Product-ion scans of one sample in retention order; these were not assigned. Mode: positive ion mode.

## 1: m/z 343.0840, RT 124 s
101.035 / 4 | 105.032 / 60 | 106.034 / 6 | 119.083 / 5 | 125.021 / 5 | 145.050 / 4 | 151.032 / 4 | 151.073 / 4 | 153.063 / 6 | 163.074 / 100 | 164.078 / 14 | 171.099 / 7 | 181.048 / 32 | 185.081 / 5 | 193.017 / 5 | 193.047 / 12 | 212.100 / 4 | 229.979 / 4 | 257.073 / 4 | 282.000 / 4 | 313.088 / 5 | 325.089 / 14

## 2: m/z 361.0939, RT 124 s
91.053 / 7 | 105.032 / 74 | 106.034 / 14 | 108.023 / 8 | 110.041 / 7 | 137.027 / 9 | 147.046 / 10 | 163.031 / 7 | 163.073 / 100 | 164.078 / 17 | 165.083 / 9 | 178.995 / 10 | 181.048 / 38 | 182.043 / 7 | 197.049 / 9 | 199.062 / 14 | 200.057 / 8 | 229.075 / 9 | 232.191 / 7 | 241.035 / 9 | 250.089 / 6 | 258.167 / 8 | 291.073 / 7 | 293.047 / 15 | 297.060 / 8 | 309.104 / 9 | 315.093 / 7 | 321.112 / 7 | 325.086 / 15 | 326.091 / 7 | 327.084 / 8 | 343.109 / 6 | 344.088 / 5 | 359.193 / 7

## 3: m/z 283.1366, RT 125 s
95.081 / 33 | 102.089 / 41 | 105.032 / 37 | 116.058 / 35 | 138.133 / 40 | 141.090 / 32 | 151.095 / 38 | 163.036 / 35 | 169.043 / 38 | 174.155 / 40 | 179.101 / 35 | 181.060 / 35 | 182.158 / 40 | 183.100 / 37 | 199.091 / 38 | 201.130 / 46 | 204.070 / 44 | 205.122 / 38 | 210.998 / 33 | 213.085 / 33 | 215.055 / 33 | 219.972 / 32 | 220.002 / 73 | 222.041 / 54 | 240.034 / 32 | 241.047 / 38 | 251.090 / 38 | 259.042 / 38 | 262.057 / 48 | 265.021 / 52 | 265.140 / 100 | 265.217 / 32 | 265.256 / 32 | 273.117 / 40 | 281.096 / 33 | 281.139 / 67

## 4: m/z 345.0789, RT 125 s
101.037 / 5 | 105.031 / 55 | 106.038 / 6 | 115.047 / 6 | 123.040 / 9 | 140.046 / 6 | 147.032 / 5 | 162.012 / 6 | 163.037 / 17 | 163.073 / 100 | 163.099 / 5 | 164.075 / 10 | 165.050 / 6 | 165.083 / 10 | 171.096 / 17 | 177.056 / 5 | 181.044 / 7 | 193.049 / 31 | 194.048 / 8 | 195.064 / 5 | 199.023 / 5 | 203.040 / 6 | 218.039 / 6 | 221.046 / 5 | 232.034 / 5 | 236.076 / 7 | 259.033 / 6 | 298.030 / 5 | 300.097 / 5 | 309.097 / 6 | 317.098 / 5 | 327.081 / 5 | 328.094 / 6 | 330.140 / 6 | 342.261 / 5 | 343.167 / 7

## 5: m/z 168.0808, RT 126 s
103.040 / 4 | 109.065 / 4 | 111.081 / 4 | 112.043 / 8 | 112.986 / 7 | 116.048 / 4 | 117.090 / 15 | 123.086 / 4 | 125.054 / 6 | 125.093 / 6 | 131.105 / 26 | 141.052 / 7 | 149.115 / 100 | 150.118 / 22 | 151.072 / 6 | 161.049 / 5 | 165.045 / 6 | 166.078 / 4

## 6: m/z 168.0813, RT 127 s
106.040 / 5 | 117.089 / 13 | 118.094 / 4 | 121.050 / 10 | 123.041 / 8 | 124.042 / 8 | 126.967 / 4 | 129.022 / 5 | 130.003 / 5 | 131.106 / 25 | 131.999 / 5 | 132.060 / 11 | 139.071 / 4 | 141.054 / 4 | 141.089 / 6 | 146.034 / 4 | 147.068 / 4 | 149.116 / 100 | 149.969 / 6 | 150.119 / 14 | 151.039 / 4 | 165.039 / 5

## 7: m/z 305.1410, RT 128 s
94.039 / 9 | 107.050 / 5 | 115.054 / 5 | 122.035 / 10 | 123.042 / 6 | 137.058 / 100 | 138.062 / 10 | 139.068 / 7 | 152.057 / 9 | 155.029 / 10 | 199.093 / 4 | 235.045 / 8 | 241.080 / 8 | 251.123 / 5 | 273.116 / 6

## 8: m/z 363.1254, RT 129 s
97.908 / 25 | 105.031 / 29 | 106.032 / 16 | 123.041 / 20 | 128.989 / 18 | 137.058 / 21 | 150.024 / 18 | 152.001 / 20 | 157.027 / 19 | 163.072 / 100 | 164.079 / 70 | 165.069 / 18 | 167.071 / 27 | 168.073 / 31 | 181.048 / 33 | 184.066 / 17 | 195.105 / 18 | 199.093 / 20 | 211.102 / 20 | 214.082 / 21 | 221.044 / 16 | 225.079 / 18 | 239.821 / 16 | 241.066 / 28 | 243.106 / 19 | 247.083 / 15 | 251.067 / 27 | 269.038 / 15 | 307.101 / 15 | 316.106 / 15 | 320.117 / 18 | 333.133 / 15 | 334.093 / 15 | 344.039 / 16 | 345.094 / 20 | 355.199 / 16

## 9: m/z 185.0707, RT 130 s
95.012 / 6 | 97.967 / 9 | 110.034 / 7 | 111.043 / 7 | 125.057 / 17 | 127.036 / 4 | 137.095 / 7 | 139.037 / 5 | 141.955 / 5 | 142.065 / 5 | 147.080 / 5 | 149.092 / 4 | 153.053 / 100 | 154.060 / 39 | 155.065 / 5 | 165.090 / 5 | 170.055 / 7

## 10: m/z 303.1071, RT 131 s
94.038 / 11 | 122.032 / 24 | 137.057 / 100 | 138.059 / 11 | 145.071 / 4 | 152.063 / 7 | 153.066 / 7 | 169.061 / 6 | 169.087 / 4 | 181.061 / 6 | 182.075 / 6 | 241.084 / 5 | 265.021 / 5 | 273.110 / 10 | 274.113 / 5 | 287.071 / 5

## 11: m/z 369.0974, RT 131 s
95.071 / 69 | 110.973 / 63 | 116.065 / 60 | 138.058 / 63 | 145.014 / 54 | 154.059 / 57 | 171.099 / 91 | 179.006 / 66 | 181.046 / 66 | 185.082 / 97 | 190.070 / 66 | 193.116 / 54 | 207.057 / 71 | 212.995 / 54 | 223.078 / 46 | 223.098 / 100 | 224.000 / 71 | 237.045 / 66 | 251.099 / 80 | 262.082 / 80 | 293.098 / 57 | 294.072 / 57 | 301.058 / 74 | 303.094 / 54 | 321.149 / 57 | 331.188 / 71 | 336.667 / 57 | 366.142 / 97 | 367.143 / 97 | 367.198 / 60 | 367.236 / 43

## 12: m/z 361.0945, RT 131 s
92.023 / 5 | 92.910 / 6 | 95.088 / 5 | 105.031 / 26 | 106.031 / 5 | 110.036 / 9 | 125.058 / 5 | 140.045 / 10 | 145.057 / 5 | 147.045 / 5 | 153.050 / 19 | 155.063 / 5 | 163.074 / 100 | 164.076 / 11 | 165.083 / 5 | 171.070 / 7 | 181.047 / 95 | 182.047 / 11 | 183.049 / 5 | 185.080 / 10 | 192.070 / 5 | 199.058 / 7 | 208.094 / 21 | 209.094 / 14 | 211.064 / 5 | 224.051 / 5 | 244.978 / 5 | 252.004 / 5 | 268.061 / 5 | 273.189 / 5 | 299.096 / 6 | 302.108 / 5 | 311.089 / 6 | 325.093 / 12 | 326.096 / 5 | 343.103 / 13

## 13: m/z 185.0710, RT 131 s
95.013 / 7 | 97.969 / 5 | 110.033 / 12 | 111.045 / 7 | 123.078 / 11 | 125.057 / 35 | 127.037 / 4 | 139.038 / 7 | 153.053 / 100 | 154.060 / 44 | 170.055 / 9

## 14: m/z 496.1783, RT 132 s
98.976 / 5 | 110.035 / 4 | 125.058 / 9 | 126.064 / 5 | 139.036 / 5 | 153.053 / 18 | 154.059 / 18 | 170.056 / 7 | 185.079 / 100 | 186.082 / 18 | 263.092 / 4 | 281.102 / 8 | 299.114 / 7 | 317.120 / 5 | 337.100 / 7 | 347.131 / 9 | 493.158 / 5

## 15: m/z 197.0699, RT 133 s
92.057 / 7 | 93.067 / 7 | 94.039 / 7 | 96.963 / 7 | 99.045 / 8 | 105.033 / 7 | 108.018 / 22 | 109.018 / 6 | 109.069 / 7 | 110.031 / 7 | 120.052 / 6 | 123.044 / 14 | 125.056 / 43 | 126.067 / 9 | 135.082 / 8 | 137.057 / 6 | 145.098 / 6 | 149.057 / 13 | 150.044 / 6 | 151.000 / 10 | 151.038 / 100 | 152.043 / 5 | 158.972 / 6 | 163.079 / 6 | 163.112 / 6 | 164.045 / 7 | 169.131 / 6 | 177.127 / 7 | 179.068 / 54 | 180.074 / 7 | 181.084 / 10 | 182.054 / 7 | 195.101 / 8

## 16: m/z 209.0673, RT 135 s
98.060 / 23 | 105.033 / 28 | 105.072 / 28 | 107.078 / 22 | 109.025 / 23 | 109.101 / 29 | 116.026 / 27 | 121.030 / 25 | 121.061 / 25 | 121.098 / 22 | 124.990 / 23 | 128.056 / 24 | 131.043 / 22 | 139.149 / 28 | 145.081 / 33 | 149.057 / 100 | 150.071 / 32 | 152.106 / 25 | 156.027 / 24 | 164.050 / 25 | 164.070 / 22 | 166.064 / 32 | 168.026 / 26 | 175.096 / 26 | 177.056 / 22 | 178.063 / 58 | 180.002 / 25 | 181.089 / 28 | 189.073 / 26 | 189.103 / 23 | 193.022 / 25 | 193.117 / 23 | 193.987 / 25 | 194.054 / 92 | 198.068 / 27 | 207.099 / 22

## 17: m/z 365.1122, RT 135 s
95.051 / 6 | 121.026 / 6 | 122.035 / 6 | 123.042 / 21 | 134.036 / 5 | 152.060 / 10 | 154.057 / 6 | 156.057 / 6 | 166.063 / 6 | 167.068 / 100 | 168.049 / 6 | 168.073 / 13 | 185.078 / 8 | 186.064 / 6 | 198.066 / 6 | 209.073 / 10 | 226.063 / 12 | 241.082 / 6 | 246.995 / 6 | 255.071 / 6 | 259.046 / 6 | 268.080 / 7 | 276.128 / 6 | 282.976 / 6 | 301.106 / 6 | 302.101 / 6 | 313.104 / 12 | 314.110 / 6 | 318.107 / 8 | 321.089 / 6 | 333.127 / 8 | 334.132 / 10 | 335.129 / 8 | 345.132 / 11 | 346.137 / 8 | 350.159 / 6

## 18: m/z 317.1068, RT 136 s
105.032 / 12 | 122.033 / 6 | 123.043 / 10 | 125.057 / 7 | 133.028 / 10 | 135.041 / 6 | 149.057 / 72 | 150.061 / 10 | 151.036 / 12 | 163.038 / 11 | 167.068 / 19 | 170.055 / 8 | 179.031 / 8 | 182.057 / 18 | 184.069 / 14 | 185.078 / 15 | 194.055 / 77 | 195.063 / 17 | 197.078 / 68 | 198.086 / 12 | 203.068 / 8 | 209.079 / 100 | 210.084 / 18 | 219.100 / 8 | 221.079 / 8 | 223.095 / 12 | 227.089 / 71 | 228.091 / 9 | 235.095 / 19 | 236.065 / 8 | 251.089 / 32 | 263.089 / 61 | 264.092 / 10 | 281.100 / 52 | 282.104 / 9 | 299.111 / 13

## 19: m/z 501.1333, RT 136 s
98.978 / 10 | 109.023 / 8 | 110.032 / 9 | 112.986 / 13 | 122.078 / 9 | 125.065 / 19 | 134.058 / 9 | 149.057 / 8 | 152.141 / 10 | 153.049 / 13 | 177.090 / 10 | 178.094 / 9 | 179.024 / 8 | 182.988 / 9 | 185.078 / 39 | 186.081 / 14 | 191.022 / 8 | 198.076 / 10 | 219.013 / 9 | 222.079 / 8 | 225.115 / 9 | 229.091 / 15 | 253.056 / 10 | 281.133 / 9 | 283.150 / 10 | 295.038 / 17 | 324.070 / 9 | 354.150 / 9 | 365.133 / 9 | 406.109 / 19 | 433.115 / 12 | 453.134 / 9 | 454.131 / 9 | 498.149 / 100 | 498.210 / 10 | 499.149 / 25

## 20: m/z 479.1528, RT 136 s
115.037 / 17 | 125.057 / 13 | 133.048 / 13 | 136.050 / 7 | 152.044 / 6 | 153.052 / 11 | 154.058 / 13 | 166.059 / 11 | 167.068 / 13 | 170.055 / 10 | 178.060 / 17 | 182.056 / 23 | 183.062 / 9 | 184.068 / 8 | 185.079 / 51 | 186.078 / 7 | 191.072 / 8 | 194.054 / 31 | 196.072 / 6 | 197.078 / 35 | 209.078 / 100 | 210.082 / 18 | 219.100 / 8 | 220.071 / 6 | 227.089 / 69 | 228.092 / 8 | 235.094 / 8 | 251.089 / 26 | 263.088 / 24 | 275.092 / 8 | 281.100 / 75 | 282.102 / 15 | 299.111 / 27 | 301.122 / 6 | 311.111 / 36 | 317.122 / 12

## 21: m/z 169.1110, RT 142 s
98.060 / 8 | 99.041 / 6 | 108.940 / 7 | 109.023 / 6 | 109.098 / 8 | 112.077 / 6 | 119.070 / 9 | 122.052 / 7 | 124.111 / 15 | 125.093 / 6 | 127.102 / 6 | 129.068 / 6 | 134.095 / 7 | 135.066 / 8 | 138.060 / 7 | 139.048 / 9 | 139.983 / 7 | 142.034 / 9 | 143.050 / 7 | 144.834 / 8 | 146.026 / 6 | 149.053 / 5 | 149.961 / 7 | 152.055 / 7 | 152.105 / 100 | 153.089 / 7 | 153.108 / 10 | 159.062 / 12 | 160.043 / 7 | 160.079 / 7

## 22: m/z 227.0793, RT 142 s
95.047 / 12 | 99.042 / 26 | 101.943 / 10 | 105.066 / 16 | 107.045 / 9 | 108.018 / 11 | 109.064 / 15 | 111.113 / 21 | 121.099 / 11 | 123.118 / 9 | 125.024 / 15 | 125.057 / 16 | 127.073 / 9 | 129.088 / 8 | 133.100 / 12 | 135.078 / 24 | 137.090 / 8 | 140.047 / 29 | 151.107 / 28 | 153.059 / 9 | 153.092 / 8 | 155.068 / 70 | 155.105 / 9 | 163.941 / 9 | 167.068 / 16 | 169.123 / 31 | 175.148 / 8 | 181.048 / 100 | 182.051 / 13 | 188.060 / 8 | 189.051 / 8 | 209.079 / 49 | 210.082 / 10 | 211.130 / 24 | 225.109 / 21 | 225.143 / 8

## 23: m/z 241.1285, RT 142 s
95.082 / 28 | 103.058 / 28 | 105.033 / 58 | 106.035 / 23 | 109.067 / 28 | 111.044 / 27 | 117.071 / 30 | 121.098 / 28 | 123.077 / 26 | 125.057 / 27 | 133.109 / 30 | 143.083 / 36 | 153.090 / 27 | 154.096 / 30 | 156.060 / 30 | 161.098 / 38 | 163.075 / 100 | 164.081 / 28 | 165.083 / 22 | 189.092 / 28 | 189.124 / 30 | 199.947 / 27 | 204.053 / 31 | 205.119 / 31 | 207.137 / 30 | 209.047 / 27 | 211.064 / 30 | 211.241 / 28 | 219.969 / 27 | 221.055 / 27 | 222.047 / 27 | 223.125 / 54 | 225.118 / 27 | 227.091 / 36 | 235.002 / 26 | 239.119 / 53

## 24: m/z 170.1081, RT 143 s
112.075 / 5 | 124.112 / 5 | 127.099 / 4 | 128.105 / 11 | 152.105 / 100 | 153.108 / 10

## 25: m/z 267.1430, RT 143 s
93.067 / 35 | 95.084 / 45 | 103.054 / 40 | 112.113 / 36 | 116.998 / 35 | 123.079 / 35 | 131.084 / 44 | 132.088 / 35 | 137.093 / 42 | 145.098 / 64 | 148.082 / 38 | 150.092 / 38 | 153.044 / 62 | 158.063 / 35 | 161.089 / 35 | 163.109 / 36 | 166.088 / 35 | 167.033 / 35 | 167.102 / 38 | 177.164 / 42 | 183.069 / 47 | 190.133 / 49 | 192.142 / 36 | 197.014 / 47 | 197.095 / 47 | 204.146 / 36 | 207.069 / 38 | 207.100 / 38 | 209.114 / 58 | 210.115 / 36 | 216.073 / 42 | 219.062 / 42 | 247.048 / 36 | 249.149 / 36 | 250.148 / 45 | 265.098 / 100

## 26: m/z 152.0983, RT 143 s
93.031 / 24 | 94.033 / 8 | 96.080 / 6 | 102.921 / 5 | 106.991 / 6 | 107.050 / 9 | 107.087 / 6 | 110.034 / 23 | 111.045 / 5 | 111.082 / 5 | 122.032 / 6 | 123.079 / 6 | 125.058 / 100 | 126.062 / 18 | 130.966 / 9 | 131.033 / 10 | 133.056 / 6 | 135.043 / 7 | 135.077 / 6 | 137.054 / 4 | 140.053 / 7 | 145.016 / 6 | 150.060 / 11

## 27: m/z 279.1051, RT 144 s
105.033 / 51 | 110.975 / 53 | 117.069 / 47 | 119.087 / 58 | 121.080 / 49 | 123.086 / 64 | 126.039 / 53 | 137.051 / 49 | 145.057 / 51 | 146.991 / 49 | 153.062 / 56 | 153.118 / 44 | 154.979 / 42 | 159.037 / 42 | 168.054 / 49 | 174.980 / 53 | 186.111 / 42 | 187.083 / 47 | 202.081 / 53 | 203.071 / 47 | 204.075 / 69 | 205.085 / 49 | 208.143 / 44 | 212.071 / 42 | 215.060 / 42 | 219.993 / 49 | 239.021 / 47 | 241.015 / 73 | 241.298 / 62 | 243.160 / 91 | 244.143 / 44 | 251.069 / 53 | 261.066 / 64 | 261.106 / 71 | 263.126 / 100 | 276.951 / 44

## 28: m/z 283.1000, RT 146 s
91.055 / 22 | 101.057 / 23 | 111.077 / 24 | 113.971 / 23 | 117.067 / 24 | 123.075 / 29 | 127.032 / 26 | 133.084 / 32 | 135.115 / 25 | 141.090 / 22 | 174.074 / 36 | 175.033 / 27 | 177.138 / 34 | 177.890 / 33 | 183.096 / 24 | 193.085 / 29 | 203.107 / 26 | 207.066 / 24 | 211.095 / 38 | 213.111 / 26 | 220.987 / 23 | 225.112 / 23 | 229.024 / 23 | 238.112 / 25 | 245.118 / 23 | 247.101 / 24 | 249.140 / 24 | 250.158 / 23 | 251.231 / 23 | 252.130 / 23 | 265.138 / 100 | 266.140 / 33 | 267.147 / 23 | 268.077 / 24 | 268.237 / 24 | 281.133 / 96

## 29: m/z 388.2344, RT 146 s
98.985 / 6 | 105.070 / 7 | 123.010 / 6 | 131.066 / 7 | 133.084 / 40 | 161.140 / 8 | 165.089 / 6 | 165.994 / 6 | 177.108 / 23 | 178.116 / 6 | 192.090 / 7 | 194.081 / 6 | 207.134 / 13 | 208.134 / 6 | 209.153 / 6 | 220.090 / 6 | 221.137 / 8 | 225.079 / 6 | 240.156 / 6 | 248.065 / 6 | 250.060 / 12 | 251.037 / 6 | 259.024 / 6 | 265.074 / 9 | 268.087 / 6 | 272.112 / 6 | 275.102 / 6 | 281.099 / 6 | 283.174 / 6 | 285.104 / 6 | 321.680 / 7 | 327.199 / 12 | 353.214 / 7 | 371.225 / 100 | 372.221 / 20 | 386.054 / 7

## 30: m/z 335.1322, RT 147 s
95.048 / 15 | 95.082 / 14 | 105.031 / 32 | 109.025 / 18 | 121.100 / 17 | 123.066 / 17 | 149.056 / 100 | 150.062 / 65 | 163.037 / 17 | 167.069 / 17 | 172.057 / 14 | 182.994 / 15 | 191.146 / 20 | 193.077 / 17 | 203.034 / 20 | 206.145 / 23 | 224.131 / 21 | 239.968 / 17 | 241.066 / 17 | 247.132 / 17 | 254.088 / 17 | 263.158 / 21 | 273.106 / 16 | 280.163 / 16 | 281.054 / 21 | 281.149 / 15 | 287.168 / 19 | 297.152 / 17 | 298.092 / 22 | 300.114 / 16 | 310.077 / 22 | 317.100 / 18 | 317.136 / 47 | 319.097 / 15 | 320.128 / 16 | 333.175 / 18

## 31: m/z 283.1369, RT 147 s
97.101 / 25 | 101.055 / 20 | 103.072 / 19 | 105.030 / 25 | 111.079 / 21 | 123.044 / 20 | 139.036 / 25 | 141.088 / 21 | 149.132 / 23 | 151.068 / 23 | 159.079 / 21 | 166.014 / 20 | 173.021 / 22 | 175.069 / 20 | 187.069 / 24 | 187.118 / 25 | 192.076 / 25 | 203.102 / 20 | 204.058 / 22 | 209.042 / 20 | 209.116 / 25 | 227.052 / 22 | 227.109 / 23 | 229.132 / 22 | 230.072 / 21 | 247.126 / 28 | 247.179 / 20 | 250.734 / 23 | 255.021 / 23 | 265.137 / 92 | 266.133 / 21 | 266.179 / 20 | 269.087 / 25 | 281.100 / 31 | 281.133 / 100 | 281.169 / 25

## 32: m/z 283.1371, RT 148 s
109.062 / 10 | 110.058 / 13 | 111.077 / 12 | 112.045 / 10 | 121.099 / 20 | 131.084 / 11 | 131.102 / 10 | 139.076 / 18 | 151.079 / 12 | 151.115 / 11 | 159.113 / 15 | 161.061 / 11 | 165.086 / 18 | 167.102 / 11 | 177.056 / 19 | 181.085 / 13 | 187.115 / 11 | 188.074 / 12 | 191.058 / 10 | 195.055 / 11 | 210.078 / 10 | 212.105 / 13 | 215.020 / 15 | 219.138 / 17 | 221.075 / 17 | 226.187 / 11 | 236.159 / 10 | 243.077 / 12 | 247.235 / 17 | 251.083 / 12 | 261.062 / 11 | 263.129 / 11 | 265.139 / 100 | 266.145 / 13 | 266.196 / 11 | 281.135 / 75

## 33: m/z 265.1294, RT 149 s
105.068 / 20 | 107.045 / 15 | 111.044 / 32 | 115.051 / 16 | 117.068 / 15 | 119.082 / 15 | 121.065 / 21 | 128.059 / 31 | 131.083 / 18 | 133.062 / 16 | 145.057 / 17 | 145.097 / 18 | 147.078 / 18 | 149.094 / 19 | 158.066 / 17 | 158.994 / 18 | 159.082 / 22 | 159.117 / 19 | 163.074 / 16 | 171.078 / 27 | 173.131 / 22 | 175.075 / 16 | 183.110 / 22 | 187.109 / 35 | 189.087 / 45 | 193.083 / 100 | 199.109 / 17 | 205.122 / 18 | 211.107 / 19 | 217.118 / 23 | 221.150 / 19 | 229.119 / 16 | 247.130 / 44 | 248.087 / 17 | 249.108 / 23 | 251.079 / 19

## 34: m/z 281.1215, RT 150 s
97.101 / 18 | 99.043 / 20 | 106.064 / 18 | 107.085 / 21 | 109.097 / 18 | 121.030 / 22 | 137.097 / 20 | 153.096 / 21 | 153.118 / 20 | 162.082 / 24 | 165.087 / 18 | 175.140 / 19 | 184.058 / 22 | 190.130 / 18 | 190.171 / 19 | 200.076 / 23 | 215.030 / 23 | 217.071 / 19 | 223.126 / 36 | 225.117 / 50 | 225.144 / 29 | 226.106 / 22 | 228.065 / 19 | 233.071 / 19 | 243.027 / 19 | 247.134 / 21 | 249.105 / 24 | 251.033 / 18 | 251.087 / 24 | 257.781 / 22 | 261.047 / 18 | 264.272 / 24 | 265.139 / 100 | 279.092 / 31 | 279.116 / 65 | 279.156 / 30

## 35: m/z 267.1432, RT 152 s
102.087 / 24 | 113.071 / 26 | 118.044 / 29 | 121.065 / 30 | 123.038 / 23 | 123.087 / 24 | 129.100 / 27 | 134.058 / 23 | 144.089 / 26 | 149.098 / 29 | 150.105 / 23 | 157.060 / 23 | 160.124 / 24 | 167.179 / 22 | 170.081 / 24 | 179.061 / 26 | 184.084 / 24 | 192.081 / 27 | 200.943 / 27 | 209.110 / 33 | 215.022 / 28 | 219.100 / 23 | 222.112 / 24 | 227.127 / 26 | 231.134 / 43 | 232.158 / 27 | 234.996 / 24 | 243.154 / 28 | 245.142 / 32 | 249.142 / 43 | 250.076 / 26 | 250.121 / 26 | 256.302 / 23 | 265.105 / 100 | 265.139 / 84 | 265.173 / 23

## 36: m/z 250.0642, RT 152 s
94.023 / 43 | 97.029 / 33 | 107.047 / 38 | 108.049 / 33 | 112.988 / 29 | 123.965 / 30 | 124.988 / 35 | 125.093 / 38 | 135.082 / 29 | 141.090 / 43 | 147.983 / 29 | 157.045 / 29 | 184.055 / 38 | 185.030 / 30 | 193.056 / 100 | 195.124 / 41 | 202.118 / 35 | 204.084 / 32 | 205.017 / 36 | 206.080 / 35 | 211.128 / 36 | 215.098 / 29 | 220.019 / 29 | 221.042 / 45 | 223.058 / 49 | 225.933 / 33 | 232.067 / 39 | 232.170 / 41 | 233.142 / 32 | 233.958 / 29 | 234.107 / 29 | 237.036 / 35 | 242.070 / 39 | 248.140 / 38

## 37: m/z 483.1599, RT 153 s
103.050 / 29 | 115.056 / 34 | 122.035 / 45 | 123.042 / 28 | 127.003 / 33 | 137.058 / 66 | 138.091 / 28 | 147.042 / 30 | 149.054 / 27 | 152.077 / 25 | 153.017 / 27 | 163.043 / 29 | 194.079 / 30 | 207.069 / 30 | 210.046 / 27 | 218.068 / 25 | 226.115 / 30 | 250.070 / 28 | 251.119 / 46 | 252.076 / 30 | 253.107 / 25 | 253.134 / 48 | 269.089 / 29 | 283.151 / 39 | 293.166 / 28 | 300.045 / 27 | 315.120 / 100 | 320.092 / 27 | 331.199 / 29 | 337.098 / 27 | 338.100 / 65 | 343.101 / 28 | 367.192 / 31 | 393.121 / 27 | 480.666 / 57 | 481.193 / 42

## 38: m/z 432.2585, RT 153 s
113.090 / 7 | 115.005 / 7 | 122.082 / 8 | 131.068 / 7 | 133.084 / 35 | 133.109 / 7 | 141.055 / 10 | 147.039 / 7 | 164.081 / 7 | 177.111 / 16 | 179.030 / 7 | 181.053 / 8 | 185.130 / 7 | 203.077 / 7 | 203.139 / 8 | 214.082 / 11 | 215.023 / 7 | 221.139 / 7 | 222.139 / 7 | 223.156 / 7 | 239.147 / 7 | 255.065 / 7 | 265.162 / 7 | 267.049 / 7 | 282.130 / 7 | 283.169 / 11 | 307.261 / 7 | 312.090 / 7 | 331.112 / 7 | 353.216 / 11 | 363.100 / 7 | 371.227 / 14 | 415.251 / 100 | 416.250 / 29 | 429.201 / 12 | 430.210 / 7

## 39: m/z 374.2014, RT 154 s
99.024 / 6 | 101.040 / 7 | 103.019 / 11 | 104.027 / 5 | 117.091 / 6 | 145.066 / 64 | 146.069 / 6 | 147.045 / 34 | 148.047 / 11 | 149.057 / 5 | 189.092 / 44 | 190.094 / 5 | 191.072 / 15 | 192.069 / 6 | 233.119 / 45 | 234.120 / 5 | 235.064 / 4 | 235.096 / 8 | 261.050 / 4 | 277.142 / 14 | 321.171 / 100 | 322.172 / 17 | 323.173 / 4

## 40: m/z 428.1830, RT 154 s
104.106 / 70 | 120.039 / 12 | 122.082 / 12 | 124.997 / 15 | 125.095 / 13 | 130.089 / 14 | 153.017 / 16 | 177.110 / 16 | 181.044 / 14 | 181.116 / 18 | 183.963 / 13 | 184.071 / 100 | 186.078 / 15 | 209.088 / 14 | 212.045 / 14 | 215.107 / 12 | 223.103 / 14 | 227.118 / 25 | 229.048 / 13 | 239.070 / 13 | 243.086 / 16 | 269.058 / 14 | 276.128 / 14 | 295.185 / 13 | 313.165 / 15 | 317.093 / 13 | 323.119 / 13 | 325.116 / 15 | 353.051 / 14 | 369.118 / 26 | 372.172 / 14 | 406.249 / 15 | 410.198 / 36 | 412.242 / 12 | 425.179 / 20 | 426.216 / 17

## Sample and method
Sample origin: Homo sapiens
Acquired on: maXis
Study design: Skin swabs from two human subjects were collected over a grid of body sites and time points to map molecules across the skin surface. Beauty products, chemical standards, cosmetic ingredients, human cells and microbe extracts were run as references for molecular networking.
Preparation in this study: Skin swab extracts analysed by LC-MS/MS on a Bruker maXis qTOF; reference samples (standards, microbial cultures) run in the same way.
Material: skin swab
Title: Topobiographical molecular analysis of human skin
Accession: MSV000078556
